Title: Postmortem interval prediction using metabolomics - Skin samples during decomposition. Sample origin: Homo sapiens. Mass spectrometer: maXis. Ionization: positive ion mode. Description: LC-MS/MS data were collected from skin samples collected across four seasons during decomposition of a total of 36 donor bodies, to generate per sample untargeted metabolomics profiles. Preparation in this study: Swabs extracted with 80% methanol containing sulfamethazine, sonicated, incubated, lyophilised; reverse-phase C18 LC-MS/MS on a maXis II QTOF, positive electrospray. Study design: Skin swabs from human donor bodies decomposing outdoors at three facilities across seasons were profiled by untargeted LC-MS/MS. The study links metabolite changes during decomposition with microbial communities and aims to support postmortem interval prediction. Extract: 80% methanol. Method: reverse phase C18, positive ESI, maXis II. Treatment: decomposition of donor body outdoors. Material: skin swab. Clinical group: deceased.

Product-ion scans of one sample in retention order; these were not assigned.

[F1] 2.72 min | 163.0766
105.0343 (29), 121.0539 (24), 126.1059 (19), 131.0455 (10), 144.1161 (8), 163.0785 (100)

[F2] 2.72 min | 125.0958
97.0994 (25), 107.0909 (19), 125.0939 (100)

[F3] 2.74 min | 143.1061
97.9741 (24), 125.0954 (100), 126.0882 (24), 143.1095 (92)

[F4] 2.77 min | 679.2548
180.0647 (8), 313.8862 (9), 320.1891 (8), 337.1014 (61), 338.1050 (8), 363.1367 (10), 365.1305 (100), 366.1378 (29), 367.1768 (8), 597.9460 (19)

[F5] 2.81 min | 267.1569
162.0583 (8), 163.0857 (7), 181.1322 (11), 188.0906 (7), 206.1104 (7), 248.1394 (11), 249.0921 (10), 249.1140 (24), 250.1116 (7), 267.1533 (100)

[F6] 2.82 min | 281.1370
97.0317 (32), 109.0895 (57), 112.0876 (100), 127.1467 (29), 143.1027 (27), 189.0864 (48), 193.0889 (43), 261.0879 (29), 263.1820 (24), 265.1426 (39)

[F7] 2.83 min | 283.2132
109.1032 (7), 112.0887 (43), 113.0824 (7), 135.0661 (6), 151.1483 (6), 172.1302 (13), 188.0957 (6), 247.1219 (7), 265.1493 (8), 283.2127 (100)

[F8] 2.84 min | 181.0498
85.0642 (55), 121.0991 (95), 124.0411 (100), 162.1022 (87), 164.0694 (66)

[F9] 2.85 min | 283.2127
83.0829 (9), 112.0898 (15), 157.1297 (12), 175.0754 (11), 197.1143 (14), 198.1217 (16), 237.0202 (11), 265.1489 (11), 270.9857 (11), 283.2087 (100)

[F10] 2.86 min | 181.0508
108.0024 (12), 181.0471 (100)

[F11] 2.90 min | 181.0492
142.0295 (11), 159.9653 (11), 163.1085 (10), 164.0744 (12), 181.0466 (100)

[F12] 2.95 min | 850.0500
174.0001 (10), 219.1131 (9), 245.9302 (9), 543.9254 (9), 543.9694 (8), 675.9921 (24), 807.9030 (10), 808.0107 (100), 809.0106 (25), 850.0501 (25)

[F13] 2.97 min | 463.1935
137.0602 (34), 160.0522 (32), 181.0564 (37), 247.0932 (27), 261.0740 (33), 267.1554 (73), 283.0999 (34), 317.1309 (100), 335.1193 (27), 384.1388 (29)

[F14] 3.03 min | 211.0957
105.0256 (15), 105.0392 (7), 149.0011 (6), 149.0400 (27), 149.0601 (59), 150.0643 (7), 193.0706 (6), 193.0940 (12), 193.1326 (21), 211.0939 (100)

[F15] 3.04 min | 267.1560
95.0806 (11), 129.0470 (10), 169.0617 (10), 174.0652 (14), 206.0712 (11), 209.1212 (31), 218.0877 (12), 227.0435 (10), 249.0992 (15), 267.1554 (100)

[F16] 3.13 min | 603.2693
227.0584 (76), 245.0645 (44), 263.0851 (37), 299.1392 (41), 307.1429 (35), 337.1062 (28), 344.1213 (32), 351.1474 (29), 415.1491 (100), 416.1678 (35)

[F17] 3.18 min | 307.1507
121.0340 (5), 139.0566 (6), 155.1138 (6), 187.1537 (6), 205.1264 (11), 290.1356 (5), 291.1367 (21), 305.1388 (9), 305.2058 (5), 307.1531 (100)

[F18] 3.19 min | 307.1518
93.0553 (12), 149.0965 (16), 169.0527 (15), 177.0659 (16), 193.0965 (14), 219.0272 (15), 273.1295 (12), 291.1272 (77), 305.1378 (22), 307.1521 (100)

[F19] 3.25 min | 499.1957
122.0669 (26), 163.1102 (23), 170.0751 (23), 181.0457 (24), 229.0173 (24), 262.1017 (31), 297.0935 (25), 496.2747 (26), 497.2462 (37), 499.2013 (100)

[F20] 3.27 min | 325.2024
97.0338 (18), 109.0552 (21), 125.0596 (18), 181.0481 (100), 207.0975 (22), 241.0844 (19), 281.0247 (21), 301.0482 (32), 301.0737 (20), 323.1483 (20)

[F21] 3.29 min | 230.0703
105.0325 (88), 106.0391 (15), 149.0574 (21), 150.0345 (15), 150.0666 (100), 160.9940 (40), 181.0012 (16), 197.0154 (30), 214.9899 (31), 215.0172 (56)

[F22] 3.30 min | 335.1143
105.0325 (39), 149.0597 (18), 178.9959 (10), 197.0128 (16), 207.0601 (14), 215.0278 (10), 225.0628 (10), 230.0687 (100), 267.0527 (27), 285.0644 (41)

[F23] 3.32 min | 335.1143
114.1050 (65), 149.0605 (100), 163.0166 (69), 170.0597 (62), 197.1232 (71), 205.2264 (81), 230.0618 (67), 273.1493 (60), 291.1775 (59), 319.1531 (62)

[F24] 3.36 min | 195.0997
121.0706 (14), 137.0893 (9), 151.1524 (22), 178.1308 (14), 195.0963 (100)

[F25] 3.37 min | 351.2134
167.0467 (6), 211.1380 (4), 237.1530 (4), 276.1575 (4), 289.2449 (4), 333.2036 (9), 335.1782 (5), 335.2322 (8), 349.1569 (7), 351.2141 (100)

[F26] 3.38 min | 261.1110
123.0833 (62), 168.0655 (66), 187.0415 (71), 191.0479 (78), 204.0772 (49), 243.1365 (40), 243.1639 (100), 244.0787 (52), 244.1002 (77), 259.0885 (45)

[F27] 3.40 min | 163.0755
91.0505 (11), 105.0104 (15), 105.0345 (13), 111.9658 (4), 163.0776 (100)

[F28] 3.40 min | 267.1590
159.1043 (38), 173.1389 (36), 174.9870 (47), 184.0985 (40), 191.0631 (36), 203.1289 (36), 210.1195 (42), 249.1309 (43), 249.1591 (48), 249.1947 (100)

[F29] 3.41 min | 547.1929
164.0867 (7), 227.1122 (5), 233.0714 (7), 234.0840 (6), 265.1434 (7), 335.1569 (6), 337.0224 (7), 337.1063 (100), 338.0866 (13), 338.1114 (18)

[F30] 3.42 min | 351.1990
207.1278 (41), 235.0866 (100), 265.0280 (35), 277.0931 (38), 289.1543 (36), 293.1370 (56), 295.2037 (44), 304.2118 (42), 333.2042 (49), 349.1684 (59)

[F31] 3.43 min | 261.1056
143.0960 (85), 157.0288 (49), 175.1539 (100), 183.1030 (65), 187.1314 (57), 207.0727 (39), 209.0651 (28), 228.7668 (85), 235.1332 (37), 245.1618 (51)

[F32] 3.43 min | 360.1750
138.0878 (14), 142.1216 (10), 161.0615 (14), 163.0732 (100), 164.0760 (13), 180.1380 (10), 212.1132 (11), 231.1196 (10), 307.1875 (10), 358.2008 (11)

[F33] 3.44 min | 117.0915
89.0600 (6), 117.0918 (100)

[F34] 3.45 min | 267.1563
134.9445 (16), 138.0651 (18), 154.0523 (19), 179.1051 (15), 205.1259 (12), 210.1178 (16), 223.2009 (17), 247.2488 (12), 249.1425 (22), 267.1552 (100)

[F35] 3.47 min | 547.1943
177.1085 (6), 187.0979 (8), 233.0826 (21), 257.0726 (5), 337.1063 (100), 338.1066 (28), 503.2959 (6), 526.9614 (5), 529.2800 (8), 545.3424 (7)

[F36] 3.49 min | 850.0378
177.0093 (13), 200.0694 (13), 339.9469 (13), 543.9442 (12), 543.9761 (19), 563.9742 (30), 675.9768 (12), 808.0065 (100), 808.9874 (29), 850.0449 (36)

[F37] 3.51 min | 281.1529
97.0674 (100), 99.0503 (59), 108.0140 (55), 121.0684 (54), 129.0891 (67), 133.0299 (60), 153.0793 (55), 161.0964 (52), 187.1062 (61), 279.1693 (60)

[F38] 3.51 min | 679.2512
337.0519 (10), 337.1047 (39), 338.1002 (12), 351.2349 (9), 363.1811 (8), 365.0720 (8), 365.1320 (100), 365.2030 (13), 366.1310 (16), 367.2160 (8)

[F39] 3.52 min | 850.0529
173.9926 (12), 299.9115 (13), 452.9660 (12), 655.9764 (13), 675.9642 (13), 675.9904 (15), 807.8424 (12), 807.9987 (100), 808.9798 (19), 809.0374 (14)

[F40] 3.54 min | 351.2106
107.0717 (14), 149.0928 (18), 204.0439 (18), 224.1378 (15), 251.1108 (17), 277.1458 (15), 333.1769 (22), 349.1466 (16), 349.2085 (34), 351.2134 (100)

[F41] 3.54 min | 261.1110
116.0692 (100), 178.1683 (70), 189.0913 (42), 207.1338 (67), 227.1602 (77), 228.1089 (97), 244.1667 (95), 253.0978 (95)

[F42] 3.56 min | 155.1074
85.0233 (17), 95.0886 (56), 99.0779 (14), 101.0538 (28), 109.1052 (30), 119.0868 (41), 137.0868 (13), 137.1020 (17), 138.0978 (13), 155.1042 (100)

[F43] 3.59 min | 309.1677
177.1477 (38), 186.0854 (41), 211.0420 (39), 215.1188 (49), 249.1479 (73), 274.2319 (37), 291.2164 (87), 292.2293 (42), 307.1633 (50), 309.1677 (100)

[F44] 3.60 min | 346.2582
95.0601 (11), 96.0486 (12), 155.1027 (18), 164.0748 (18), 173.1160 (11), 211.1339 (10), 232.1548 (10), 312.2271 (12), 313.1656 (12), 346.2535 (100)

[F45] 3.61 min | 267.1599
127.0599 (46), 165.1000 (45), 209.0900 (43), 210.1230 (35), 225.0060 (51), 226.0658 (43), 231.1368 (40), 249.1501 (100), 250.0962 (34), 261.0489 (44)

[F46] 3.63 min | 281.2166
111.0688 (17), 165.1361 (19), 172.1272 (16), 235.2181 (24), 263.1770 (32), 263.2123 (100), 264.2168 (31), 266.1524 (18), 271.0834 (16), 279.1622 (17)

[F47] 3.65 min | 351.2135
99.0388 (16), 142.0806 (12), 149.1039 (16), 182.1626 (12), 244.0788 (12), 277.2229 (13), 332.2443 (16), 333.1013 (15), 349.2068 (21), 351.2119 (100)

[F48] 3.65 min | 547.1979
201.0872 (9), 213.1441 (8), 219.1053 (8), 233.0733 (21), 254.0587 (7), 297.1074 (7), 321.1079 (7), 337.1063 (100), 338.1098 (25), 339.1022 (9)

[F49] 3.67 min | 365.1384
93.0674 (100), 158.0610 (64), 167.0741 (65), 175.1497 (64), 193.1318 (61), 277.1046 (59), 279.0932 (67), 349.2029 (67), 349.2344 (60), 363.1833 (79)

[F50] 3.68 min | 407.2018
233.1080 (19), 246.0028 (15), 249.1182 (16), 251.1044 (24), 251.1293 (36), 293.1397 (14), 307.1665 (15), 391.2497 (16), 405.2194 (14), 407.2057 (100)

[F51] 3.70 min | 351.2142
86.1057 (77), 99.0466 (64), 211.1229 (74), 212.1305 (64), 229.0757 (71), 263.1023 (81), 317.2255 (84), 333.2014 (64), 335.1906 (71), 349.1870 (100)

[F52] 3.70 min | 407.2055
165.0943 (11), 182.1182 (14), 251.1186 (56), 253.0924 (12), 279.1520 (12), 294.1475 (12), 373.1823 (16), 405.1810 (12), 405.2040 (13), 407.2053 (100)

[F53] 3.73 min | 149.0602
88.9733 (6), 105.0377 (18), 105.0765 (2), 126.9749 (4), 131.0527 (6), 149.0576 (100)

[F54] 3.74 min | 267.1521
125.0611 (17), 147.0422 (23), 170.0778 (18), 183.0889 (36), 197.0044 (27), 203.1492 (17), 217.1263 (16), 247.0598 (26), 250.0752 (18), 267.1526 (100)

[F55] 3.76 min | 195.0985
107.0832 (7), 138.9683 (12), 163.0362 (14), 163.1697 (2), 170.9713 (7), 195.1024 (100)

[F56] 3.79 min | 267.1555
109.1036 (23), 139.1130 (27), 171.1172 (17), 195.1403 (19), 213.1329 (16), 241.1410 (20), 249.1551 (17), 251.1818 (16), 251.2271 (19), 267.1542 (100)

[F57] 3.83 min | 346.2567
164.0775 (27), 165.1236 (21), 193.1536 (27), 211.1674 (60), 275.2044 (21), 293.2032 (40), 294.2262 (27), 311.1538 (22), 311.2251 (100), 312.2307 (27)

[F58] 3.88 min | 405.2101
150.1335 (31), 163.0782 (35), 167.0625 (31), 193.1278 (28), 215.1551 (30), 231.1175 (36), 247.1409 (28), 292.1927 (26), 387.2090 (100), 403.1378 (47)

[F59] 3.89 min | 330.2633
95.0459 (16), 142.1557 (18), 144.0949 (19), 144.1339 (48), 149.0599 (100), 171.0942 (17), 295.1929 (34), 295.2170 (29), 296.2210 (20), 312.2429 (29)

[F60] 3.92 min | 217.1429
105.0660 (18), 136.1223 (16), 161.9998 (19), 183.1480 (16), 201.0479 (19), 215.0214 (16), 217.1408 (100)

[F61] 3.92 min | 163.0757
105.0387 (100)

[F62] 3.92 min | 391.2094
125.0969 (16), 157.0878 (10), 175.1010 (14), 203.1193 (15), 227.1290 (21), 231.1252 (10), 355.2042 (28), 373.2216 (100), 374.1949 (13), 389.1721 (11)

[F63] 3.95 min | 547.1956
149.0631 (12), 200.0877 (17), 205.0579 (13), 301.1693 (13), 337.0644 (17), 337.1070 (100), 338.1045 (25), 339.1130 (23), 513.2584 (19), 545.2875 (25)

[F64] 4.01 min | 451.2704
115.0792 (31), 126.0864 (34), 185.0662 (32), 213.1167 (37), 245.1440 (31), 272.1511 (35), 336.1901 (31), 414.1866 (34), 449.2253 (100), 449.2589 (80)

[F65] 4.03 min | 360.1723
105.0303 (22), 109.0551 (17), 160.7969 (14), 163.0777 (100), 165.1251 (16), 231.1117 (14), 248.0890 (14), 251.1295 (13), 269.0649 (17), 307.2252 (13)

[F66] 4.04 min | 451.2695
97.1009 (33), 126.0313 (31), 142.0958 (33), 163.0779 (39), 165.0960 (36), 251.1340 (30), 335.1825 (100), 393.2183 (34), 449.2572 (68), 449.2922 (59)

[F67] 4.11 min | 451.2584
95.0870 (27), 159.0642 (25), 209.0770 (29), 261.1193 (24), 291.1944 (24), 309.1495 (33), 335.1833 (39), 449.2070 (87), 449.2697 (35), 451.2531 (100)

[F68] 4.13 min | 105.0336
105.0195 (16), 105.0353 (100), 105.0691 (10), 105.4368 (1)

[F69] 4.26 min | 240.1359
105.0025 (7), 105.0352 (21), 117.0877 (15), 133.0981 (6), 163.0215 (7), 163.0736 (100), 164.0778 (16), 178.0925 (6), 189.9583 (8), 223.1443 (8)

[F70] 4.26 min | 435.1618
181.0531 (13), 226.0892 (11), 227.1322 (8), 235.1033 (8), 235.1301 (8), 377.1702 (9), 397.2080 (10), 415.2451 (12), 433.2615 (22), 435.1608 (100)

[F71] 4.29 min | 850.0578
359.9487 (13), 415.2175 (10), 431.9491 (12), 455.1992 (14), 563.9786 (12), 675.9321 (15), 807.8856 (14), 808.0010 (100), 808.9995 (17), 850.0521 (36)

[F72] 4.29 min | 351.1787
135.1204 (88), 167.1050 (61), 218.1383 (89), 229.0729 (59), 253.1640 (59), 262.1517 (69), 315.2086 (94), 334.2379 (64), 349.1397 (69), 349.1978 (100)

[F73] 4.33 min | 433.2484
125.0927 (17), 189.1142 (41), 227.1276 (100), 228.1294 (22), 233.0796 (14), 245.1354 (79), 397.2234 (28), 415.2241 (84), 416.2334 (24), 431.2162 (14)

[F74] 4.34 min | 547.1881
189.1189 (10), 267.1415 (17), 319.1923 (11), 337.1045 (100), 338.1058 (25), 339.1029 (9), 363.1792 (10), 391.1817 (10), 485.2972 (10), 509.2861 (11)

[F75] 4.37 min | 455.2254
165.1245 (78), 183.0857 (100), 189.1349 (65), 193.1186 (74), 217.1028 (75), 227.1560 (76), 292.2307 (74), 438.2794 (75), 453.2432 (79), 453.3155 (84)

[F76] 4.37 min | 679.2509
193.0665 (8), 195.0908 (8), 243.0705 (8), 264.1609 (7), 337.1036 (46), 338.1003 (12), 363.1343 (10), 365.0716 (8), 365.1344 (100), 366.1497 (12)

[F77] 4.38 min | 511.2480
99.0449 (41), 111.0855 (27), 200.0560 (24), 210.0783 (22), 243.1317 (22), 249.1442 (43), 332.1686 (22), 368.1830 (22), 493.2266 (23), 511.2553 (100)

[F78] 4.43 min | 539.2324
107.0755 (24), 127.1219 (24), 177.0553 (100), 195.0185 (23), 195.0602 (87), 225.1127 (28), 327.1464 (50), 424.4724 (24), 519.2927 (23), 537.2836 (22)

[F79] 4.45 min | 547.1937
165.0797 (10), 170.1304 (11), 197.1081 (12), 233.0815 (16), 252.1661 (11), 337.1084 (100), 338.1032 (17), 510.3226 (11), 545.2722 (26), 545.3262 (13)

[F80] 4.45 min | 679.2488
123.1152 (6), 183.1221 (6), 241.8997 (8), 335.1856 (18), 337.1056 (52), 338.0962 (7), 365.1406 (100), 366.1147 (22), 366.1441 (17), 597.9449 (9)

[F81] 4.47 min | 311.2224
97.1036 (63), 105.0343 (33), 109.0695 (26), 111.0768 (38), 159.0001 (28), 166.0973 (30), 250.1556 (30), 251.9111 (26), 264.2505 (25), 293.2121 (100)

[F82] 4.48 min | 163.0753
105.0331 (100), 106.0314 (29), 145.0755 (32), 159.0161 (49)

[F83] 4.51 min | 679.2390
243.1164 (11), 337.1039 (100), 338.1205 (25), 349.1739 (11), 353.2185 (10), 354.2358 (12), 365.0661 (16), 365.1320 (89), 366.1012 (14), 366.1419 (24)

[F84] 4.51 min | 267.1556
125.0570 (24), 135.0798 (16), 153.0814 (10), 156.0379 (11), 171.1035 (13), 231.1345 (14), 248.1652 (18), 251.1962 (13), 251.2379 (13), 267.1549 (100)

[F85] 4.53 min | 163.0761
105.0325 (100), 139.9547 (29)

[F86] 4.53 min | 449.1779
181.0840 (18), 241.1363 (36), 245.1410 (23), 259.1562 (19), 334.0827 (19), 394.2528 (18), 429.2253 (21), 430.2455 (21), 447.2423 (36), 449.1769 (100)

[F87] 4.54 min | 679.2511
337.1021 (66), 338.1049 (23), 347.1800 (8), 352.1761 (8), 363.1649 (9), 365.1360 (100), 366.1277 (21), 641.2625 (8), 677.3436 (12), 677.3893 (10)

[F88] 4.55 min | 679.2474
167.0746 (10), 261.0230 (11), 335.1840 (10), 337.1080 (72), 337.2013 (10), 338.1019 (14), 365.1386 (100), 366.1139 (17), 366.1444 (24), 677.3635 (10)

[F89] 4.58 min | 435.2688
181.0488 (100), 201.0529 (62), 211.1531 (69), 223.0926 (75), 237.1483 (61), 282.1430 (62), 283.2638 (61), 346.0977 (69), 419.2779 (74), 433.2493 (73)

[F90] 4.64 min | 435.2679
137.0968 (46), 169.0664 (40), 177.0820 (42), 217.1470 (40), 390.1578 (43), 415.2124 (43), 417.2158 (53), 417.2709 (39), 433.2166 (100), 433.2621 (58)

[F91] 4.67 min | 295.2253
121.1043 (29), 137.0945 (39), 153.0492 (27), 169.1559 (30), 177.1335 (28), 177.1606 (40), 259.1683 (28), 259.2122 (34), 277.2155 (100), 279.2358 (29)

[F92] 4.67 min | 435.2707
104.0732 (10), 133.1014 (11), 219.1425 (9), 345.1933 (13), 391.2042 (9), 418.3142 (9), 433.1695 (11), 433.2100 (16), 433.2412 (16), 435.2746 (100)

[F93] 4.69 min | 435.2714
189.0780 (15), 189.1728 (16), 209.1076 (17), 257.1589 (19), 264.1440 (16), 346.0844 (15), 347.1884 (15), 374.1598 (17), 433.2586 (32), 435.2695 (100)

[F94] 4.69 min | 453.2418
153.0533 (26), 186.0992 (25), 209.1483 (27), 233.0755 (100), 291.1593 (26), 433.2279 (30), 435.2329 (30), 437.2368 (24), 451.2700 (78), 453.2358 (93)

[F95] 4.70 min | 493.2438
194.1117 (47), 197.0155 (50), 209.0692 (45), 249.1104 (42), 250.1061 (61), 305.1154 (70), 305.1348 (100), 343.0923 (42), 395.2539 (45), 491.2742 (52)

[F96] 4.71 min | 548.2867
233.0567 (31), 311.2060 (14), 321.9452 (15), 335.1677 (15), 337.0534 (16), 337.1075 (100), 338.1038 (51), 339.0845 (16), 350.1650 (19), 449.1439 (15)

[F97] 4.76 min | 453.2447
111.0806 (7), 111.1193 (8), 121.1064 (8), 185.1116 (8), 189.1437 (7), 295.1718 (10), 435.2521 (9), 451.2353 (22), 451.2761 (12), 453.2457 (100)

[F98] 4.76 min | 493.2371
97.0860 (7), 128.0578 (10), 173.0954 (12), 175.1176 (8), 187.1071 (11), 257.1923 (8), 305.1341 (8), 491.2421 (12), 491.3245 (8), 493.2416 (100)

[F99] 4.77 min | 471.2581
152.1488 (17), 159.0720 (19), 163.0989 (19), 209.1039 (22), 227.1279 (100), 228.1300 (42), 245.1430 (16), 261.1228 (31), 283.1525 (26), 453.2618 (35)

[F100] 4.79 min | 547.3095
157.0853 (11), 189.1136 (10), 227.1268 (14), 231.1275 (15), 245.1431 (20), 262.1404 (11), 337.1067 (100), 387.2466 (21), 415.2348 (13), 544.3398 (13)

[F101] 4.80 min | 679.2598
151.0937 (7), 169.1122 (8), 335.2239 (7), 337.1067 (64), 338.1064 (17), 349.1940 (10), 364.1789 (8), 365.1380 (100), 366.1457 (16), 596.0020 (8)

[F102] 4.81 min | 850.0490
91.0508 (10), 299.9213 (21), 319.9338 (10), 543.9676 (12), 675.9568 (13), 807.9968 (100), 808.9568 (10), 809.0031 (17), 847.5256 (13), 850.0477 (34)

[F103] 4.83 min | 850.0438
319.9305 (12), 320.9149 (12), 451.9573 (13), 563.9589 (11), 675.9617 (10), 807.8954 (11), 808.0026 (100), 808.9651 (18), 809.0106 (15), 850.0355 (55)

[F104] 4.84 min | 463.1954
95.0839 (21), 99.0811 (18), 139.0762 (18), 170.0844 (17), 292.0195 (13), 305.1589 (18), 443.2201 (15), 460.2905 (17), 461.0878 (13), 463.1992 (100)

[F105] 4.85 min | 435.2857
95.0232 (19), 111.0848 (20), 125.0999 (24), 177.0791 (18), 183.0811 (19), 248.1300 (18), 415.2466 (21), 433.2137 (40), 433.2597 (48), 435.2861 (100)

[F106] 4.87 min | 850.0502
207.0926 (10), 299.9066 (14), 302.1943 (11), 485.0423 (12), 505.2530 (10), 693.9866 (10), 807.9951 (100), 808.9817 (28), 810.0145 (12), 850.0529 (19)

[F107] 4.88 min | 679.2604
335.1105 (8), 335.2233 (11), 337.1062 (60), 338.1135 (15), 351.2148 (12), 365.0667 (14), 365.1305 (100), 366.1403 (17), 367.1957 (8), 391.0809 (8)

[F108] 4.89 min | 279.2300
107.0811 (78), 113.0920 (99), 127.0924 (78), 133.0991 (79), 149.0836 (89), 149.1384 (100), 179.0986 (80), 209.1724 (84), 243.2060 (87), 261.2298 (87)

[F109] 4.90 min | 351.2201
105.0354 (68), 107.0833 (62), 134.0924 (88), 165.1093 (100), 171.0962 (82), 177.1065 (80), 235.1613 (57), 279.2330 (59), 349.1309 (66), 349.1918 (82)

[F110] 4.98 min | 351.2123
97.1038 (15), 107.0527 (14), 179.0695 (14), 183.0942 (20), 199.1234 (16), 209.1387 (16), 268.1681 (25), 331.2900 (19), 349.1937 (17), 351.2122 (100)

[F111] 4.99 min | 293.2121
81.0661 (20), 95.0523 (19), 95.0858 (19), 137.0774 (19), 151.0842 (24), 189.1142 (23), 195.1660 (20), 203.0737 (22), 275.1996 (29), 277.2107 (100)

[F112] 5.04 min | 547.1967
171.1003 (22), 189.1092 (22), 227.1294 (41), 337.1037 (100), 369.2340 (20), 387.2395 (66), 388.2329 (29), 511.3374 (26), 529.3180 (30), 545.2645 (18)

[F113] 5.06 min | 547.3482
233.0824 (26), 245.1327 (26), 267.1774 (17), 337.1077 (100), 338.1039 (27), 359.2433 (19), 369.2271 (31), 387.2265 (34), 529.3461 (60), 545.3420 (21)

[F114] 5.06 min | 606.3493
189.1103 (35), 227.1264 (100), 261.1109 (27), 267.1583 (40), 365.0947 (30), 365.1410 (49), 401.2151 (86), 415.2303 (90), 571.3052 (69), 589.3312 (27)

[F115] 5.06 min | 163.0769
105.0336 (13), 106.0415 (12), 138.9827 (11), 163.0733 (100)

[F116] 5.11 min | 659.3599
227.1227 (100), 245.1356 (35), 301.2243 (33), 337.1051 (52), 397.2242 (41), 415.2189 (39), 471.2562 (36), 605.3206 (36), 623.3362 (45), 657.3471 (57)

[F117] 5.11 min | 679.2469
211.0858 (10), 335.2273 (7), 337.0975 (49), 338.0894 (8), 363.1660 (9), 365.0761 (7), 365.1349 (100), 366.1418 (15), 597.9511 (7), 677.4151 (12)

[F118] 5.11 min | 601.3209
169.0847 (46), 171.0997 (62), 227.1129 (88), 227.1299 (96), 397.2181 (58), 413.2155 (100), 415.2356 (61), 583.2947 (56), 583.3181 (62), 584.3167 (64)
